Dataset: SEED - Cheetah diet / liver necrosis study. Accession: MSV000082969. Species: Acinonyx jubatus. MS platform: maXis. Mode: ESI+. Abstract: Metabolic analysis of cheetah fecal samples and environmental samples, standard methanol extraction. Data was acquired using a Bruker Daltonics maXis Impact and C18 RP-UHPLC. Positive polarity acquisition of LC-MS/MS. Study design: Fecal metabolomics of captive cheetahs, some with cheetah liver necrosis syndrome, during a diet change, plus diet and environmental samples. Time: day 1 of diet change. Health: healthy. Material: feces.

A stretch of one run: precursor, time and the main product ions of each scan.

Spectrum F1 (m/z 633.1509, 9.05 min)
peaks <- data.frame(Mz = c(633.149, 357.068, 356.070, 355.068, 223.063, 224.064, 283.262, 301.055, 285.008, 283.046, 225.054, 358.067, 267.000, 373.106),
  height = c(100, 9, 4, 4, 4, 3, 3, 3, 3, 3, 2, 2, 2, 2))

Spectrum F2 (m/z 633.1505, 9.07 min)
peaks <- data.frame(Mz = c(633.149, 357.069, 356.072, 355.069, 285.010, 299.060, 300.065, 361.025, 223.063, 301.059, 225.055, 149.045, 287.007, 224.068),
  height = c(100, 9, 7, 6, 4, 4, 4, 3, 3, 3, 3, 3, 3, 3))

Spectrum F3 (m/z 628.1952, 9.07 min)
peaks <- data.frame(Mz = c(355.069, 223.064, 356.070, 299.062, 285.010, 225.042, 359.030, 357.068, 281.052, 371.101, 429.090, 266.999, 300.066, 341.022),
  height = c(100, 57, 42, 39, 34, 21, 21, 20, 19, 17, 14, 12, 11, 10))

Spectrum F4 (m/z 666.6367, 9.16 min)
peaks <- data.frame(Mz = c(311.295, 666.638, 312.301, 283.265, 309.279, 391.303, 664.629, 284.815, 121.008, 171.011, 643.581, 137.007, 184.890, 664.421),
  height = c(100, 34, 28, 12, 10, 9, 8, 8, 6, 6, 6, 6, 5, 5))

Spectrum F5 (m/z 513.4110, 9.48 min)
peaks <- data.frame(Mz = c(513.411, 184.889, 283.260, 80.949, 242.850, 511.360),
  height = c(100, 13, 7, 6, 5, 5))

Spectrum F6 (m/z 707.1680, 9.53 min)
peaks <- data.frame(Mz = c(707.168, 357.069, 355.070, 356.068, 300.063, 373.096, 431.083, 223.064, 358.070, 285.013, 342.021, 359.027, 299.059, 301.069),
  height = c(100, 8, 6, 6, 5, 4, 3, 3, 3, 3, 2, 2, 2, 2))

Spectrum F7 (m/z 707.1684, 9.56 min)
peaks <- data.frame(Mz = c(707.170, 357.066, 355.072, 223.064, 358.067, 356.070, 361.028, 301.059, 299.063, 225.056, 359.034, 431.084, 224.067, 285.013),
  height = c(100, 8, 6, 5, 4, 3, 3, 3, 3, 3, 3, 2, 2, 2))

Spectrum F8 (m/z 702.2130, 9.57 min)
peaks <- data.frame(Mz = c(355.069, 223.063, 299.062, 359.027, 356.069, 429.091, 371.102, 225.043, 357.069, 285.011, 430.092, 281.052, 266.999, 341.018),
  height = c(100, 40, 37, 33, 26, 26, 22, 19, 18, 14, 14, 13, 13, 13))

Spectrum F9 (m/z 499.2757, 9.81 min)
peaks <- data.frame(Mz = c(499.275, 497.381, 80.947),
  height = c(100, 7, 5))

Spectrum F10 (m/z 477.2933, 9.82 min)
peaks <- data.frame(Mz = c(253.042, 309.105, 365.169, 271.052, 254.049, 310.110, 461.261, 366.172, 147.118, 184.889, 80.949, 166.116, 140.905, 251.045),
  height = c(100, 73, 40, 22, 21, 16, 14, 13, 11, 8, 7, 7, 6, 6))

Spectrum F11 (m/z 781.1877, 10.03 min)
peaks <- data.frame(Mz = c(781.186, 355.069, 356.069, 357.068, 299.065, 223.065, 358.067, 360.030, 285.011, 301.058, 361.028, 359.033, 371.103, 374.098),
  height = c(100, 15, 11, 10, 8, 6, 6, 6, 5, 5, 5, 4, 4, 3))

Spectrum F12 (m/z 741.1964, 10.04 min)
peaks <- data.frame(Mz = c(299.062, 359.029, 281.051, 149.046, 239.094, 167.054, 221.083, 341.020, 300.064, 225.042, 360.029, 301.061, 415.038, 355.068),
  height = c(100, 46, 44, 37, 33, 33, 32, 31, 30, 25, 24, 23, 23, 20))

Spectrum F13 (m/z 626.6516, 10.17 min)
peaks <- data.frame(Mz = c(623.031, 624.034, 190.900, 542.016, 559.013, 541.008, 560.017, 478.986, 333.963, 623.869, 540.009, 477.001, 625.037, 457.986),
  height = c(100, 65, 11, 11, 9, 8, 7, 5, 5, 5, 5, 5, 4, 4))

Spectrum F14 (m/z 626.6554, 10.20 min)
peaks <- data.frame(Mz = c(623.030, 624.032, 541.017, 625.035, 478.987, 475.994, 622.030, 190.902, 540.008, 355.066, 416.975, 476.997, 331.964),
  height = c(100, 91, 19, 12, 10, 9, 8, 6, 5, 5, 4, 4, 4))

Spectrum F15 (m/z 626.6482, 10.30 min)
peaks <- data.frame(Mz = c(623.032, 624.033, 541.006, 625.038, 477.007, 542.007, 394.973, 190.901, 478.995, 393.975, 622.028, 559.016, 560.023, 339.939),
  height = c(100, 91, 17, 10, 9, 8, 7, 7, 6, 6, 6, 5, 4, 4))

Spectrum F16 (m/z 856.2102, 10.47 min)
peaks <- data.frame(Mz = c(856.207, 357.069, 355.067, 356.071, 223.064, 299.060, 301.059, 358.061, 372.100, 371.097, 360.027, 431.084, 373.096, 359.069),
  height = c(100, 39, 33, 30, 17, 16, 14, 12, 10, 10, 9, 9, 8, 8))

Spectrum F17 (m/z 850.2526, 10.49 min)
peaks <- data.frame(Mz = c(355.070, 356.070, 299.064, 371.101, 359.031, 429.087, 223.064, 341.017, 285.009, 357.068, 281.051, 445.121, 430.093, 297.082),
  height = c(100, 37, 28, 27, 24, 24, 23, 18, 16, 12, 12, 12, 11, 11))

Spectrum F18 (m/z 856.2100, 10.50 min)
peaks <- data.frame(Mz = c(856.206, 357.067, 356.071, 355.070, 358.067, 361.025, 373.102, 285.004, 299.059, 287.010, 223.062, 301.065, 190.905, 359.030),
  height = c(100, 67, 31, 29, 24, 21, 17, 16, 15, 14, 13, 10, 10, 9))

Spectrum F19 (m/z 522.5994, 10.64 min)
peaks <- data.frame(Mz = c(522.597, 190.899),
  height = c(100, 17))

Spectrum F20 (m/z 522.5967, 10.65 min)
peaks <- data.frame(Mz = c(522.598, 190.902),
  height = c(100, 13))

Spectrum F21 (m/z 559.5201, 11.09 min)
peaks <- data.frame(Mz = c(559.517, 557.445),
  height = c(100, 7))

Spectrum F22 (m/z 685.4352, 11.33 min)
peaks <- data.frame(Mz = c(685.435, 683.440),
  height = c(100, 1))

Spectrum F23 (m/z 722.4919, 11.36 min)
peaks <- data.frame(Mz = c(685.436, 686.438, 551.328, 495.265, 607.392, 663.450, 608.398, 552.336, 664.459, 687.452, 685.289, 496.278, 703.446),
  height = c(100, 32, 11, 9, 7, 6, 4, 3, 2, 2, 2, 2, 1))

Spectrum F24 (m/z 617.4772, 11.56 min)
peaks <- data.frame(Mz = c(559.517, 560.521, 615.575, 540.005, 561.522, 393.976, 477.997, 475.994, 415.974, 455.988, 559.289, 558.016, 184.889),
  height = c(100, 33, 11, 11, 6, 5, 4, 4, 3, 3, 2, 2, 2))

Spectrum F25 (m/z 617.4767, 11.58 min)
peaks <- data.frame(Mz = c(559.519, 560.520, 540.008, 615.576, 561.518, 558.006, 475.992, 455.985, 393.977, 477.999, 352.951, 413.986, 115.966, 614.481),
  height = c(100, 32, 16, 11, 8, 6, 6, 4, 4, 4, 2, 2, 2, 2))

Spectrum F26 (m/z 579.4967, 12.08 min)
peaks <- data.frame(Mz = c(579.496, 216.921, 90.977, 206.896, 576.411, 135.007, 184.888, 577.426),
  height = c(100, 11, 8, 7, 6, 6, 6, 5))

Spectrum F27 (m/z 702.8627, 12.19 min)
peaks <- data.frame(Mz = c(226.952, 158.963, 362.924, 90.978, 430.909, 280.898, 296.870, 218.922, 416.860, 227.952, 306.898),
  height = c(100, 28, 16, 12, 5, 5, 5, 5, 4, 4, 4))
